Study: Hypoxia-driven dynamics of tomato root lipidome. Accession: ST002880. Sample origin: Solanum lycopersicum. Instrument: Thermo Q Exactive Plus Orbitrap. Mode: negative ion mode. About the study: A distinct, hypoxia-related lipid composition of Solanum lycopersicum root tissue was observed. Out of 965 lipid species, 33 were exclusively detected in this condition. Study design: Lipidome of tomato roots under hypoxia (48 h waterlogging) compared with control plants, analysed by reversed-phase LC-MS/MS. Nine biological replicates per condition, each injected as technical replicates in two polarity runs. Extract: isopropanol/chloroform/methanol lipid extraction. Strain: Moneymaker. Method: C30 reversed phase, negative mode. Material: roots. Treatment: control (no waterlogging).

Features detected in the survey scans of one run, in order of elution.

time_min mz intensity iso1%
17.22 832.6081 5.5e5 47
17.22 856.6081 3.0e5 48
17.22 756.5553 1.4e5 32
17.22 116.9688 9.7e4 -
17.25 113.0236 2.6e5 -
17.25 134.9206 2.2e5 -
17.25 801.5741 1.6e5 52
17.25 629.1270 1.0e5 -
17.28 794.5711 1.2e5 64
17.30 100.9246 5.4e5 -
17.30 144.9282 7.6e4 -
17.30 206.8828 7.5e4 -
17.33 130.9278 4.0e5 -
17.33 160.9345 1.2e5 -
17.36 189.9204 5.3e5 -
17.36 115.9152 1.5e5 -
17.36 144.9163 9.0e4 -
17.36 144.9795 7.9e4 -
17.38 535.4163 9.2e4 -
17.41 332.8552 1.1e5 -
17.41 144.9284 7.8e4 -
17.44 158.9813 1.5e5 -
17.44 159.0402 1.4e5 -
17.46 128.9273 2.0e5 -
17.46 115.9241 1.4e5 -
17.46 242.9057 1.4e5 -
17.46 763.5499 7.1e4 -
17.49 844.6079 1.4e5 44
17.49 338.8577 1.2e5 -
17.49 501.3953 1.0e5 -
17.49 332.8268 9.5e4 -
17.49 827.5914 8.6e4 50
17.49 144.8667 7.9e4 -
17.49 854.6285 7.6e4 67
17.52 117.9178 6.8e5 -
17.54 100.9246 5.7e5 -
17.54 226.9782 5.7e5 -
17.54 145.9301 5.2e5 -
17.54 274.8960 2.0e5 -
17.54 158.9679 1.5e5 -
17.54 228.8535 9.0e4 -
17.54 244.8487 7.3e4 -
17.54 246.8237 6.3e4 -
17.57 335.9124 8.6e4 -
17.60 130.9278 3.9e5 -
17.60 303.8986 3.3e5 30
17.60 144.9281 8.6e4 -
17.60 206.9722 8.1e4 -
17.60 190.9205 7.1e4 -
17.62 116.9238 1.4e5 -
17.62 200.8508 1.3e5 -
17.62 144.9174 8.6e4 -
17.62 307.9044 7.2e4 -
17.65 115.9234 1.5e5 -
17.65 944.6751 1.5e5 57
17.65 257.9085 1.1e5 -
17.65 798.5662 8.1e4 54
17.68 199.8504 4.6e5 -
17.68 418.8766 9.3e4 -
17.70 756.5554 3.9e5 43
17.70 471.3849 8.4e4 -
17.70 112.9977 8.2e4 -
17.70 742.6210 6.7e4 -
17.78 176.9124 3.3e5 -
17.78 159.9818 1.0e5 -
17.78 116.8873 7.2e4 -
17.81 130.9278 3.9e5 -
17.81 115.9154 1.6e5 -
17.81 101.9287 5.9e4 -
17.84 112.9803 2.0e5 -
17.84 744.5551 1.3e5 53
17.84 144.9163 8.9e4 -
17.86 113.0229 2.8e5 -
17.86 417.8760 2.0e5 -
17.86 115.9594 1.6e5 -
17.86 159.0387 1.4e5 -
17.86 144.9783 8.1e4 -
17.89 101.9400 1.4e5 -
17.89 127.0388 8.6e4 -
17.92 213.9103 3.6e5 -
17.92 130.9277 3.4e5 -
17.92 827.5898 2.5e5 52
17.92 210.9160 2.0e5 -
17.94 134.9206 2.3e5 -
17.94 115.9154 1.5e5 -
17.99 832.6081 5.1e5 46
17.99 115.8783 1.6e5 -
17.99 144.8653 8.3e4 -
17.99 115.9251 6.3e4 -
18.02 116.9307 1.0e5 -
18.02 144.9283 8.1e4 -
18.05 130.9277 3.5e5 -
18.05 146.9266 1.7e5 -
18.05 654.5683 1.1e5 -
18.05 159.0410 1.1e5 -
18.05 991.6578 8.3e4 51
18.05 815.5906 7.7e4 -
18.05 144.9163 7.7e4 -
18.05 158.8921 6.6e4 -
18.08 756.5553 1.9e5 41
18.08 142.9794 6.1e4 -
18.10 112.9462 1.5e5 -
18.10 158.9813 1.4e5 -
18.10 113.0242 1.3e5 -
18.10 158.9109 1.2e5 -
18.10 116.9689 9.7e4 -
18.10 144.9800 6.2e4 -
18.13 100.9246 5.6e5 -
18.13 150.8885 1.1e5 -
18.15 201.8585 3.7e5 -
18.15 256.9064 3.0e5 -
18.15 341.8575 2.5e5 -
18.15 260.8991 1.9e5 -
18.15 198.8638 1.7e5 -
18.15 116.8867 8.7e4 -
18.15 132.8990 8.2e4 -
18.15 343.8530 7.5e4 -
18.18 136.8905 5.4e5 -
18.18 158.9677 1.7e5 -
18.18 115.8793 1.5e5 -
18.18 158.9089 1.4e5 -
18.18 158.9689 1.4e5 -
18.18 280.8986 1.1e5 -
18.18 202.8568 9.4e4 -
18.18 248.9604 9.1e4 -
18.18 294.1796 7.6e4 -
18.18 260.9164 7.1e4 -
18.21 383.2594 4.5e5 27
18.21 862.6539 1.8e5 -
18.21 135.8936 1.8e5 -
18.21 681.5125 1.4e5 -
18.21 928.6349 9.0e4 46
18.21 104.1723 7.5e4 -
18.21 137.8907 7.5e4 -
18.21 637.5055 7.4e4 -
18.24 974.6247 2.6e5 58
18.24 212.8491 8.7e4 -
18.24 112.9977 7.7e4 -
18.26 118.9247 6.3e5 -
18.26 145.0859 1.4e5 -
18.26 210.8482 6.1e4 -
18.29 922.6399 6.0e4 67
18.31 814.6402 8.0e4 58
18.31 103.6322 7.7e4 -
18.31 976.6307 7.2e4 -
18.34 714.5080 5.4e5 38
18.37 113.0229 2.6e5 -
18.39 870.6233 9.5e4 81
18.39 684.5788 6.6e4 -
18.42 146.9380 9.3e4 -
18.48 130.9278 3.7e5 -
18.48 112.9804 2.0e5 -
18.48 304.8989 1.2e5 -
18.48 159.0404 1.1e5 -
18.48 144.9280 7.0e4 -
18.48 958.6911 6.0e4 81
18.48 193.9308 5.9e4 -
18.48 158.8922 5.9e4 -
18.50 160.9174 4.1e5 -
18.50 115.9152 1.7e5 -
18.50 417.8760 1.4e5 39
18.53 303.8987 3.0e5 -
18.53 134.9206 2.2e5 -
18.53 842.5915 2.2e5 50
18.53 461.4004 2.0e5 26
18.53 164.8945 8.9e4 -
18.53 116.8870 7.8e4 -
18.55 828.5766 4.2e5 50
18.55 160.9345 1.0e5 -
18.55 244.8486 7.0e4 -
18.58 226.9782 6.0e5 -
18.58 744.5555 1.4e5 49
18.61 782.5702 9.7e4 33
18.64 112.9801 2.3e5 -
18.66 112.9907 7.3e4 -
18.66 537.4893 6.1e4 -
18.71 112.9451 2.0e5 -
18.71 709.5625 8.9e4 42
18.71 871.6313 7.9e4 -
18.74 846.6229 7.1e4 -
18.74 996.7060 6.2e4 62
18.79 844.6522 2.9e5 49
18.82 609.5582 2.8e5 38
18.82 677.5454 8.0e4 45
18.85 723.5356 1.4e5 55
18.85 158.8922 8.0e4 -
18.85 306.9065 6.3e4 -
18.87 115.9151 1.5e5 -
18.87 116.9230 8.1e4 -
18.90 765.5294 3.2e5 48
18.90 113.0237 1.9e5 -
18.90 335.8563 1.4e5 -
18.90 811.5195 1.0e5 64
18.90 144.9787 8.3e4 -
18.93 100.9246 5.5e5 -
18.93 874.6632 3.9e5 55
18.93 334.8549 2.0e5 -
18.93 210.9160 1.9e5 -
18.93 160.9901 1.4e5 -
18.93 144.9281 7.0e4 -
